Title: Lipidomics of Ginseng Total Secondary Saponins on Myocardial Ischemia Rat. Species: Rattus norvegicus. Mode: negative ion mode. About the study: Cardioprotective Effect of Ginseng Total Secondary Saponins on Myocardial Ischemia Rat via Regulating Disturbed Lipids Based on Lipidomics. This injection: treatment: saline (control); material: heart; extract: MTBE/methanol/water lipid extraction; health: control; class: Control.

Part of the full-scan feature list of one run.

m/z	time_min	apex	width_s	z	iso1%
612.329	7.45	7.1e5	4	1	28
632.317	7.45	6.5e4	5	1	33
836.588	7.45	1.7e4	30	1	45
1179.663	7.45	1.2e4	4	-	-
564.330	7.47	8.1e5	4	1	26
1083.663	7.47	9.2e4	4	1	56
723.502	7.47	2.8e4	5	1	37
504.309	7.47	1.3e4	5	-	-
1155.663	7.49	2.9e4	4	1	71
588.329	7.50	1.1e6	6	1	28
1107.662	7.50	1.3e5	4	1	63
1131.661	7.50	1.2e5	7	1	60
656.316	7.50	2.6e4	6	1	31
528.309	7.52	2.4e4	6	1	37
524.267	7.52	1.3e4	7	1	19
1067.608	7.54	1.9e5	5	1	59
1049.562	7.55	1.8e5	5	1	58
1032.557	7.55	1.2e4	5	1	67
524.277	7.57	1.0e6	6	1	28
507.272	7.59	5.9e4	8	1	28
476.278	7.59	5.3e4	5	1	25
1091.609	7.59	1.4e4	8	1	61
953.563	7.59	1.3e4	4	-	-
1025.562	7.61	1.6e5	7	1	62
977.563	7.61	5.2e4	4	1	56
500.277	7.62	4.9e5	5	1	26
1001.561	7.62	4.0e5	4	1	54
612.329	7.62	1.0e5	6	1	32
568.265	7.62	3.1e4	6	1	27
1023.543	7.62	2.0e4	4	1	42
571.288	7.62	1.4e4	6	-	-
500.781	7.62	1.4e4	4	-	-
1019.609	7.64	8.1e4	5	1	55
564.330	7.67	3.3e5	6	1	28
1043.609	7.67	1.3e5	11	1	64
1107.662	7.67	4.8e4	5	1	59
615.269	7.67	2.7e4	5	1	29
1083.662	7.67	2.3e4	4	1	60
582.283	7.67	2.2e4	6	-	-
588.329	7.69	6.2e5	6	1	30
1131.662	7.69	3.2e4	6	1	60
484.276	7.69	1.7e4	6	-	-
524.277	7.71	8.4e5	6	1	26
1049.562	7.71	1.1e5	5	1	60
528.309	7.71	1.8e4	7	1	47
592.264	7.71	1.8e4	7	1	32
1008.557	7.71	1.6e4	5	-	-
1020.535	7.73	5.1e4	4	1	66
1038.582	7.73	2.5e4	4	1	62
558.283	7.73	1.7e4	5	-	-
1014.582	7.73	1.3e4	10	1	72
991.508	7.74	1.0e5	5	1	57
614.345	7.74	3.1e4	5	1	32
495.251	7.76	3.0e5	5	1	29
996.535	7.76	9.2e4	6	1	52
476.278	7.76	4.9e4	7	1	24
929.494	7.76	1.4e4	5	-	-
953.562	7.76	1.3e4	4	-	-
500.277	7.78	9.2e5	5	1	25
1001.560	7.78	3.7e5	5	1	52
967.508	7.78	1.3e5	6	1	53
977.560	7.78	9.4e4	6	1	58
447.251	7.78	6.8e4	10	-	-
500.781	7.78	1.6e4	5	-	-
972.534	7.79	1.5e5	7	1	55
948.534	7.79	1.1e5	6	1	52
895.509	7.79	8.3e4	6	1	48
1023.543	7.79	1.7e4	5	-	-
919.509	7.81	3.1e5	7	1	54
943.508	7.81	2.9e5	8	1	51
568.265	7.81	2.1e4	10	1	45
984.555	7.82	5.9e4	7	1	50
1027.574	7.82	3.5e4	8	1	77
979.529	7.82	1.8e4	9	1	46
955.529	7.84	1.3e5	7	1	54
995.608	7.84	4.8e4	6	1	51
998.547	7.84	2.8e4	8	1	50
597.303	7.84	1.3e4	12	-	-
990.581	7.84	1.2e4	11	1	53
540.330	7.86	3.3e5	5	1	26
931.530	7.86	7.3e4	7	1	42
966.581	7.86	6.1e4	5	1	41
942.582	7.86	3.1e4	5	1	51
1035.661	7.86	1.8e4	5	1	44
448.255	7.86	1.4e4	10	-	-
471.251	7.87	2.0e5	10	1	24
967.550	7.87	4.5e4	7	1	50
978.602	7.87	3.9e4	6	1	51
608.317	7.87	1.4e4	6	-	-
539.238	7.89	1.5e4	10	1	28
483.272	7.91	3.6e5	8	1	23
590.345	7.91	6.6e4	6	1	35
614.345	7.91	4.6e4	6	1	34
551.259	7.91	2.0e4	8	-	-
936.557	7.93	4.1e4	5	1	47
924.536	7.93	3.2e4	5	1	61
452.278	7.94	5.2e4	6	1	22
520.265	7.94	2.7e4	5	1	28
953.562	7.94	1.8e4	5	1	46
900.536	7.94	1.6e4	4	1	48
905.563	7.96	4.3e4	5	1	44
979.578	7.96	3.9e4	5	1	48
1010.572	7.96	2.0e4	7	1	56
526.293	7.98	3.5e5	5	1	29
962.572	7.98	5.4e4	5	1	45
993.567	7.98	2.9e4	7	1	54
853.575	7.98	2.4e4	11	1	51
1053.594	7.98	2.0e4	4	1	70
981.546	7.98	1.9e4	6	1	60
594.280	7.98	1.8e4	6	1	28
957.547	7.98	1.5e4	5	1	56
522.282	7.98	1.3e4	6	1	39
509.288	8.00	6.6e5	6	1	25
1036.588	8.00	6.2e4	4	1	64
502.293	8.00	2.2e4	6	1	21
1019.583	8.01	1.0e5	5	1	48
577.275	8.01	4.3e4	6	1	23
1021.625	8.03	2.3e4	10	1	62
540.329	8.05	1.3e6	6	1	23
1004.619	8.05	1.3e5	5	1	54
1072.607	8.05	1.6e4	5	1	51
1035.662	8.07	1.9e5	4	1	54
608.317	8.07	6.4e4	6	1	29
1103.650	8.07	2.6e4	4	1	44
480.309	8.07	1.3e4	5	-	-
497.267	8.09	3.2e4	6	1	29
992.599	8.09	1.8e4	6	1	57
723.501	8.09	1.3e4	8	1	37
1061.677	8.10	8.0e4	4	1	53
836.586	8.10	1.2e4	8	1	38
566.345	8.12	8.3e5	6	1	26
947.610	8.12	7.8e4	5	1	50
1087.694	8.12	3.7e4	7	1	56
634.332	8.12	2.6e4	8	1	29
1047.640	8.14	2.1e4	6	1	72
1041.612	8.14	1.3e4	6	1	60
905.562	8.16	1.5e5	5	1	47
973.625	8.16	1.3e5	6	1	52
979.578	8.16	3.1e4	5	1	57
862.521	8.16	1.2e4	5	-	-
502.293	8.16	1.2e4	5	1	23
1030.634	8.17	6.6e4	6	1	60
520.265	8.17	2.4e4	7	1	30
927.544	8.17	1.5e4	6	-	-
509.287	8.19	7.9e5	7	1	26
452.278	8.19	1.8e5	6	1	19
962.572	8.19	1.7e5	5	1	51
1019.582	8.19	1.1e5	5	1	51
984.553	8.19	1.4e4	5	1	38
577.274	8.21	2.4e4	7	1	28
933.545	8.22	1.1e5	6	1	50
876.536	8.22	4.7e4	6	1	55
931.577	8.24	3.2e4	6	1	48
847.509	8.26	2.0e5	7	1	39
988.587	8.26	6.6e4	5	1	54
478.293	8.28	5.8e5	4	1	23
902.551	8.28	2.3e5	6	1	49
957.592	8.28	1.7e5	5	1	44
423.251	8.28	1.3e5	7	1	25
526.293	8.28	9.5e4	6	1	32
546.281	8.28	4.0e4	6	1	20
1005.593	8.28	3.3e4	5	1	54
950.551	8.28	2.1e4	7	1	49
924.534	8.28	2.0e4	7	1	63
999.640	8.31	9.4e4	11	1	55
1101.755	8.31	1.6e4	10	1	54
616.361	8.33	4.2e4	5	1	27
491.238	8.33	1.8e4	9	-	-
1012.586	8.33	1.4e4	5	1	39
994.613	8.33	1.2e4	5	1	43
944.598	8.34	9.8e4	5	1	47
506.325	8.34	1.7e4	7	1	28
566.345	8.36	5.9e5	7	1	28
634.332	8.36	4.9e4	6	1	28
1087.694	8.36	3.9e4	5	1	57
1049.656	8.40	2.7e4	7	1	63
497.267	8.40	2.6e4	7	1	24
826.557	8.40	1.8e4	32	-	-
952.567	8.40	1.5e4	5	1	35
596.296	8.42	2.0e4	5	-	-
1057.624	8.42	1.2e4	4	-	-
528.309	8.44	1.8e5	5	1	32
1007.608	8.44	6.8e4	6	1	55
599.319	8.44	2.9e4	8	1	33
592.361	8.44	2.3e4	6	1	32
478.293	8.47	5.3e5	5	1	20
957.592	8.47	2.7e5	6	1	48
546.280	8.47	7.4e4	9	1	24
979.574	8.47	4.3e4	6	1	51
853.576	8.47	3.3e4	42	1	48
914.552	8.47	1.2e4	5	1	49
616.360	8.51	2.5e4	6	1	39
928.567	8.52	6.4e4	7	1	49
950.549	8.52	1.6e4	9	1	47
517.254	8.56	2.9e4	10	1	28
528.309	8.58	2.8e5	5	1	28
449.267	8.58	2.2e5	5	1	21
899.541	8.58	1.0e5	6	1	47
978.583	8.58	7.7e4	5	1	54
596.296	8.58	2.8e4	6	1	41
1057.625	8.58	2.5e4	5	1	62
1000.565	8.58	2.0e4	5	1	50
921.524	8.58	1.8e4	6	1	57
554.346	8.60	5.2e4	5	1	25
1049.596	8.63	2.3e4	5	1	53
592.362	8.63	2.1e4	7	1	30
599.319	8.65	3.4e5	8	1	26
740.491	8.67	4.0e4	44	1	35
499.283	8.67	3.7e4	7	1	34
667.307	8.67	3.5e4	7	1	27
713.473	8.71	1.7e4	49	-	-
466.294	8.72	1.7e4	8	1	29
524.300	8.76	5.9e4	7	1	24
568.362	8.92	3.9e5	7	1	27
636.350	8.92	5.5e4	7	1	31
1091.730	8.92	1.6e4	4	1	52
511.305	9.00	2.4e4	7	1	29
548.297	9.02	3.5e4	5	1	27
480.310	9.03	1.3e5	7	1	29
961.628	9.03	3.9e4	5	1	51
762.536	9.07	1.3e4	5	-	-
763.532	9.09	5.4e4	5	1	50
739.531	9.11	1.4e5	6	1	46
738.536	9.11	3.3e4	6	-	-
704.336	9.11	1.9e4	7	1	33
836.587	9.11	1.6e4	52	1	56
636.349	9.12	1.5e5	7	1	29
508.341	9.12	3.5e4	8	1	24
723.502	9.12	2.4e4	18	1	33
568.361	9.14	2.3e6	6	1	27
715.531	9.14	2.9e5	5	1	47
1091.725	9.14	2.7e5	5	1	60
714.535	9.14	6.7e4	6	1	21
1159.715	9.14	2.7e4	5	1	63
585.351	9.14	1.2e4	9	1	28
960.631	9.18	1.3e4	5	-	-
1003.671	9.19	2.2e5	5	1	53
1071.659	9.19	2.0e4	4	1	50
480.309	9.21	1.1e6	7	1	22
918.583	9.21	3.2e4	5	1	52
826.557	9.21	1.5e4	7	-	-
961.623	9.23	4.8e5	5	1	48
548.296	9.23	6.3e4	5	1	29
983.605	9.23	5.1e4	6	1	47
853.576	9.23	3.0e4	6	1	40
480.812	9.23	2.1e4	5	-	-
741.495	9.25	1.6e4	18	-	-
889.556	9.26	1.4e4	7	1	53
932.597	9.28	3.5e5	6	1	48
954.579	9.28	4.3e4	7	1	48
974.645	9.28	2.3e4	8	1	55
466.299	9.28	1.6e4	6	2	44
903.570	9.30	6.0e5	7	1	44
451.785	9.30	2.5e4	4	-	-
480.301	9.31	1.2e4	5	-	-
451.282	9.33	6.6e5	6	1	20
519.270	9.33	8.6e4	11	1	22
925.554	9.33	5.2e4	7	1	47
594.377	9.35	1.6e4	6	1	31
506.325	9.42	1.9e4	7	1	30
667.532	9.59	2.3e5	5	1	39
666.536	9.59	5.5e4	5	-	-
735.520	9.60	1.2e4	5	1	34
582.378	9.62	3.2e4	7	1	32
693.548	9.70	1.3e4	15	1	50
494.326	9.71	2.2e4	7	1	25
465.299	9.79	1.8e4	7	1	23
719.563	9.82	4.3e5	7	1	42
718.568	9.82	1.0e5	7	1	18
787.551	9.82	1.5e4	7	1	46
596.394	10.06	1.3e4	8	1	37
758.403	10.33	2.1e4	7	1	53
712.397	10.33	1.7e4	7	1	54
776.413	10.35	2.0e4	9	1	43
740.492	10.44	9.4e4	8	1	34
853.577	10.44	6.5e4	7	1	41
826.558	10.44	5.2e4	7	1	43
723.594	10.46	1.5e6	4	1	43
722.598	10.46	2.9e5	4	1	4
713.474	10.46	7.1e4	7	1	44
721.579	10.46	2.2e4	4	-	-
728.626	10.46	2.1e4	4	-	-
457.334	10.46	1.6e4	4	-	-
719.563	10.46	1.5e4	4	-	-
808.573	10.46	1.3e4	4	1	61
455.319	10.48	2.6e4	5	1	18
457.298	10.48	2.4e4	5	1	18
760.418	10.52	2.2e5	7	1	45
714.413	10.52	1.1e5	8	1	44
750.389	10.52	9.0e4	5	1	50
777.408	10.52	4.3e4	5	1	45
828.407	10.53	2.6e4	4	1	54
799.430	10.53	2.2e4	5	1	46
723.595	10.59	1.7e4	5	1	51
812.411	10.59	1.5e4	7	-	-
744.421	10.61	4.8e6	5	1	47
698.417	10.61	1.7e6	5	1	43
734.394	10.61	2.1e5	7	1	42
761.412	10.61	6.4e4	7	1	51
783.434	10.61	2.9e4	8	1	45
980.675	10.61	1.5e4	5	1	47
745.456	10.61	1.5e4	5	1	19
508.282	10.62	3.7e4	5	1	25
555.311	10.73	1.8e4	4	-	-
723.502	10.75	2.0e5	5	1	40
836.586	10.75	9.7e4	5	1	43
923.505	10.76	6.4e5	13	1	48
740.492	10.76	2.0e5	8	1	35
853.576	10.76	1.6e5	8	1	41
826.558	10.76	1.3e5	8	1	41
713.473	10.76	1.3e5	9	1	38
966.661	10.76	3.0e4	6	1	46
939.641	10.76	2.5e4	6	1	56
947.508	10.80	1.2e4	11	1	59
1013.477	10.84	1.5e4	16	1	58
945.487	10.85	6.4e4	14	1	53
461.752	10.85	2.5e4	12	2	43
926.515	10.85	1.7e4	12	-	-
923.481	10.87	2.1e4	10	1	50
949.523	11.00	1.2e4	10	1	52
419.296	11.13	6.9e4	4	-	-
925.525	11.13	2.2e4	10	1	62
861.469	11.13	2.2e4	8	1	43
740.492	11.24	2.7e5	8	1	34
853.576	11.24	2.4e5	5	1	39
713.473	11.24	1.7e5	8	1	36
826.558	11.24	1.6e5	6	1	42
723.502	11.24	1.5e5	4	1	38
836.586	11.24	6.4e4	5	1	49
939.641	11.24	4.0e4	5	1	45
729.471	11.24	2.8e4	4	1	50
878.480	11.24	1.9e4	5	-	-
762.513	11.24	1.8e4	4	1	44
746.461	11.24	1.8e4	5	1	37
719.442	11.24	1.3e4	4	1	35
1013.476	11.24	1.2e4	8	1	49
945.487	11.25	6.7e4	8	1	53
966.661	11.25	3.9e4	5	1	52
461.752	11.25	3.3e4	9	2	46
837.468	11.25	3.1e4	6	1	32
911.484	11.25	1.9e4	10	1	59
923.504	11.27	8.2e5	9	1	48
879.475	11.29	4.8e4	4	1	47
863.482	11.38	2.4e6	17	1	46
431.742	11.38	7.2e4	18	2	49
953.454	11.38	2.4e4	33	1	51
431.747	11.38	1.9e4	18	2	49
885.466	11.43	1.3e5	23	1	48
817.502	11.54	2.4e4	5	1	50
889.500	11.56	5.0e4	11	1	52
849.468	11.56	1.7e4	13	1	50
762.508	11.58	1.3e4	7	1	48
639.411	11.60	3.4e4	5	1	38
564.344	11.60	2.6e4	5	1	30
925.523	11.61	4.2e4	9	1	60
746.462	11.67	1.6e4	7	1	35
740.493	11.69	2.2e5	5	1	32
853.576	11.69	1.3e5	5	1	41
713.474	11.71	1.8e5	5	1	37
826.558	11.71	1.8e5	4	1	44
573.358	11.71	8.2e4	4	1	27
941.704	11.71	3.8e4	3	1	60
939.642	11.71	3.4e4	12	1	46
940.707	11.71	3.0e4	3	-	-
966.662	11.71	2.0e4	7	1	52
574.451	11.71	1.8e4	5	-	-
618.477	11.71	1.3e4	3	-	-
769.502	11.72	9.0e4	4	1	42
738.508	11.72	7.1e4	5	1	39
788.524	11.72	2.1e4	5	1	50
796.513	11.72	1.9e4	5	1	57
529.371	11.72	1.2e4	8	-	-
881.518	11.74	5.3e4	9	1	50
723.503	11.74	3.7e4	11	1	37
817.502	11.74	2.4e4	5	1	58
714.508	11.74	2.0e4	6	1	61
858.506	11.74	1.3e4	8	1	60
889.500	11.76	4.6e4	5	-	-
857.517	11.76	4.3e4	4	1	52
937.521	11.76	4.3e4	5	1	48
784.492	11.76	3.7e4	5	1	52
705.471	11.76	3.2e4	4	1	40
869.533	11.76	2.3e4	4	1	66
922.560	11.76	1.6e4	5	1	55
901.440	11.76	1.4e4	5	1	39
865.500	11.77	3.5e5	6	1	50
848.544	11.77	5.8e4	5	1	51
887.483	11.77	5.0e4	5	1	52
836.586	11.77	3.5e4	11	1	42
891.516	11.77	2.7e4	6	1	50
863.435	11.77	2.5e4	6	1	47
601.254	11.77	2.4e4	6	1	27
575.357	11.77	2.3e4	6	1	35
768.495	11.77	2.1e4	6	-	-
863.463	11.77	2.1e4	8	-	-
822.529	11.77	1.8e4	6	1	54
943.701	11.77	1.7e4	5	1	53
432.750	11.77	1.4e4	6	2	52
839.484	11.77	1.3e4	5	1	51
863.451	11.77	1.2e4	7	1	52
